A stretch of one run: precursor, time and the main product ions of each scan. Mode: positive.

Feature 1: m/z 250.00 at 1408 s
{57.0701, 1130}; {59.0605, 1402}; {62.9818, 4018}; {65.0386, 1399}
{69.9923, 7904}; {70.0287, 3142}; {81.0771, 1065}; {89.0656, 1195}
{91.0593, 1387}; {95.0533, 1026}; {95.0897, 1012}; {113.0344, 9999}
{128.9533, 2820}; {149.0231, 2719}; {182.0558, 4982}; {200.0662, 6659}
{227.1750, 1072}; {244.0924, 9389}

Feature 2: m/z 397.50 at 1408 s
{55.0544, 2937}; {57.0701, 6874}; {59.0605, 9999}; {62.0601, 2695}
{62.9818, 4550}; {67.0542, 3322}; {69.0699, 3161}; {71.0855, 4121}
{81.0771, 3300}; {84.0873, 3720}; {85.0714, 3718}; {89.0656, 3767}
{102.0935, 4829}; {114.0912, 4594}; {128.9533, 6542}; {133.0857, 3095}
{142.9666, 2445}; {368.3516, 4057}

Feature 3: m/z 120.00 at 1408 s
{53.0025, 1152}; {55.0545, 2291}; {58.0289, 2873}; {58.0653, 2639}
{59.0493, 9999}; {59.0731, 1766}; {60.0446, 1368}; {62.9818, 2595}
{65.0386, 1726}; {67.0543, 1549}; {69.0335, 1077}; {69.0699, 1852}
{79.0589, 1523}; {91.0593, 1643}; {95.0533, 1155}; {98.9874, 1781}
{100.0789, 5864}; {118.0861, 1372}

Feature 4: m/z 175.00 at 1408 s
{55.0545, 2934}; {62.9291, 9228}; {62.9818, 5825}; {63.0230, 2707}
{64.9273, 4172}; {65.0386, 5131}; {72.0443, 2685}; {79.0589, 2386}
{81.0771, 2658}; {83.0929, 2529}; {91.0593, 3059}; {95.0533, 2761}
{121.0282, 2983}; {135.0438, 3100}; {138.9925, 9999}; {140.9907, 4362}
{149.0231, 5585}; {163.0387, 3928}

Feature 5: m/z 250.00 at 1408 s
{55.0544, 1077}; {57.0701, 1273}; {59.0605, 1490}; {62.9818, 3979}
{65.0386, 1412}; {69.9923, 8022}; {70.0287, 3144}; {81.0771, 1035}
{89.0656, 1212}; {91.0593, 1531}; {95.0897, 1081}; {113.0343, 9999}
{128.9532, 2878}; {149.0231, 2778}; {182.0558, 4714}; {200.0662, 6410}
{227.1749, 1159}; {244.0923, 9198}

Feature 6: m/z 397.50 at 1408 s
{55.0545, 3701}; {57.0701, 8730}; {59.0605, 9999}; {62.0602, 3276}
{62.9818, 5429}; {67.0543, 3940}; {69.0699, 3537}; {71.0855, 4770}
{81.0771, 3764}; {84.0874, 4467}; {85.0714, 4106}; {89.0657, 3855}
{102.0935, 5722}; {114.0912, 5009}; {128.9533, 7314}; {133.0857, 3264}
{142.9666, 2954}; {368.3517, 4382}

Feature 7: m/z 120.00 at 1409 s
{55.0545, 2378}; {58.0289, 2479}; {58.0653, 2373}; {59.0493, 9999}
{59.0731, 1761}; {60.0445, 1301}; {62.9291, 1066}; {62.9818, 2729}
{65.0386, 1761}; {67.0542, 1599}; {69.0699, 2042}; {79.0589, 1763}
{91.0593, 1516}; {95.0533, 1044}; {98.9874, 2131}; {100.0789, 5571}
{112.0993, 1150}; {118.0861, 1355}

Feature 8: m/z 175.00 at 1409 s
{55.0544, 2771}; {62.9291, 5688}; {62.9818, 5488}; {63.0230, 2634}
{64.9273, 2778}; {65.0386, 4834}; {72.0443, 2507}; {79.0589, 2322}
{81.0771, 2206}; {83.0929, 2658}; {91.0592, 2900}; {95.0533, 2578}
{121.0282, 2905}; {135.0438, 2810}; {138.9924, 9999}; {140.9906, 4692}
{149.0231, 5732}; {163.0386, 3625}

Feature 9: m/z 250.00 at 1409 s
{55.0545, 1034}; {57.0701, 1156}; {59.0605, 1494}; {62.9818, 4160}
{65.0386, 1402}; {69.9923, 8105}; {70.0287, 3032}; {79.0589, 1047}
{89.0656, 1199}; {91.0593, 1511}; {95.0897, 998}; {113.0343, 9999}
{128.9533, 2829}; {149.0231, 2629}; {182.0558, 4611}; {200.0662, 6157}
{227.1750, 1014}; {244.0923, 9115}

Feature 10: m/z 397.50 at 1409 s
{55.0544, 3022}; {57.0700, 7529}; {59.0605, 9999}; {62.0601, 3047}
{62.9818, 4875}; {67.0542, 3274}; {69.0698, 3332}; {71.0854, 4140}
{81.0771, 3642}; {84.0873, 4045}; {85.0714, 3808}; {89.0656, 3742}
{102.0935, 5380}; {114.0912, 4433}; {128.9532, 6313}; {133.0856, 3261}
{142.9666, 2452}; {368.3515, 4065}

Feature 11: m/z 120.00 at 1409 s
{55.0545, 2339}; {58.0289, 2661}; {58.0653, 2568}; {59.0493, 9999}
{59.0731, 1776}; {60.0446, 1349}; {62.9291, 1332}; {62.9818, 2390}
{65.0386, 1621}; {67.0542, 1559}; {69.0335, 1183}; {69.0699, 2013}
{79.0589, 1788}; {91.0593, 1402}; {95.0533, 1135}; {98.9874, 1825}
{100.0789, 5615}; {118.0861, 1355}

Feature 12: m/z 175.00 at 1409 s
{55.0545, 2998}; {62.9291, 9999}; {62.9818, 6269}; {63.0230, 3181}
{64.9273, 4475}; {65.0386, 5527}; {72.0443, 2939}; {79.0589, 2727}
{81.0771, 2824}; {83.0929, 2695}; {91.0593, 3034}; {95.0533, 2837}
{121.0283, 3423}; {135.0438, 3061}; {138.9925, 9076}; {140.9907, 4299}
{149.0231, 5751}; {163.0386, 4067}

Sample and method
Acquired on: Q Exactive HF-X
Run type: blank
Data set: MCOH LC-Orbitrap HRMS ESI+ WSOC Dataset
